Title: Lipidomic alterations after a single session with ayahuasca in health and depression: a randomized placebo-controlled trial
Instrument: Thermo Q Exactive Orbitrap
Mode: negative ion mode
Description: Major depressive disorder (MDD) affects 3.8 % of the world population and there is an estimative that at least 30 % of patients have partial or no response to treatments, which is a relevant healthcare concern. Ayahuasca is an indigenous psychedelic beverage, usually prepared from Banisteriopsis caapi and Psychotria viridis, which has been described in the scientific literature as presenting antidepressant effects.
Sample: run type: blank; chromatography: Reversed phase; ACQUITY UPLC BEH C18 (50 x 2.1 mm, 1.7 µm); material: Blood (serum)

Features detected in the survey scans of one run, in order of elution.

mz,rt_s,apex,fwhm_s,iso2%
249.1496,177,8.9e4,15,-
519.2795,177,8.8e4,19,-
243.1603,177,7.4e4,27,-
126.9872,177,7.3e4,17,-
373.8975,178,3.6e5,125,-
396.9821,178,1.1e5,39,-
217.0212,178,8.5e4,26,-
141.0260,178,6.6e4,5,-
452.2941,179,7.3e4,4,-
127.8973,179,1.0e5,109,-
301.0778,179,6.6e4,4,-
165.0193,180,9.2e4,113,-
472.9170,180,8.4e4,50,-
271.1189,180,7.6e4,36,-
370.9231,181,7.4e4,9,-
113.0245,181,7.3e4,31,-
537.3466,181,7.2e4,13,-
141.0557,181,7.0e4,10,-
215.1652,181,6.6e4,11,-
431.8350,181,6.3e4,7,-
146.9719,182,1.7e5,16,-
352.8570,182,7.7e4,33,-
373.1865,182,7.2e4,12,-
141.0114,182,3.6e5,20,-
295.9202,182,2.3e5,154,-
248.0799,182,1.6e5,7,-
216.9887,182,1.5e5,7,-
396.1459,182,7.7e4,6,-
117.0193,182,7.4e4,12,-
273.8834,182,7.1e4,12,-
203.0560,182,6.8e4,5,-
179.0714,182,6.6e4,8,-
401.2178,182,6.3e4,16,-
169.0171,182,6.2e4,12,-
214.1895,182,6.2e4,8,-
817.5785,183,1.2e5,4,-
301.0107,183,1.1e5,33,-
478.9839,183,1.1e5,9,-
178.0955,183,9.8e4,75,-
315.9353,183,8.4e4,25,-
265.1478,183,8.2e4,27,-
123.0564,183,6.7e4,10,-
125.9001,184,1.4e5,8,-
235.9209,184,8.6e4,14,-
310.9564,184,8.2e4,9,-
136.9359,184,7.3e4,11,-
159.9756,184,7.0e4,30,-
358.9515,185,7.4e4,7,-
206.9804,186,9.1e4,13,-
141.0266,186,7.7e4,12,-
309.0322,186,7.3e4,6,-
365.8885,187,1.9e5,162,-
412.8739,187,1.4e5,114,-
241.1807,187,7.4e4,17,-
155.0082,187,6.3e4,6,-
426.8532,188,7.8e4,10,-
238.9954,188,7.3e4,8,-
282.9712,189,1.5e5,31,-
125.9001,189,1.5e5,4,-
201.0353,189,8.7e4,30,-
213.1134,189,6.8e4,7,-
141.0614,189,1.6e5,57,-
271.2282,189,8.0e4,19,-
208.0326,189,7.2e4,22,-
187.0612,189,6.9e4,26,-
452.8736,191,7.5e4,21,-
214.9686,191,7.2e4,12,-
143.0349,191,7.0e4,16,-
256.9580,191,6.4e4,7,-
340.2033,192,7.6e4,7,-
146.9716,192,1.7e5,33,-
186.1136,192,6.9e4,13,-
299.1498,192,6.8e4,4,-
319.9960,192,6.6e4,9,-
165.8944,192,6.5e4,7,-
147.9465,193,9.8e4,18,-
122.0249,193,7.7e4,10,-
142.9751,193,7.3e4,38,-
257.1030,193,7.2e4,17,-
201.0158,194,8.5e4,4,-
470.2613,194,7.8e4,30,-
178.9782,194,6.7e4,11,-
334.8966,195,3.5e5,220,-
146.9603,195,1.7e5,22,-
113.0244,195,6.8e4,6,-
125.9000,195,1.5e5,6,-
550.8398,195,1.0e5,68,-
116.0799,195,8.1e4,6,-
171.0200,196,9.3e4,44,-
358.9514,196,9.2e4,8,-
136.9359,196,6.3e4,9,-
163.0765,196,6.2e4,4,-
332.8838,197,1.0e5,28,-
206.9804,197,9.0e4,8,-
217.0202,197,7.9e4,4,-
261.1344,197,6.7e4,12,-
272.8834,197,2.9e5,131,-
237.9504,197,1.6e5,196,-
141.0629,197,1.3e5,8,-
310.9565,197,1.0e5,74,-
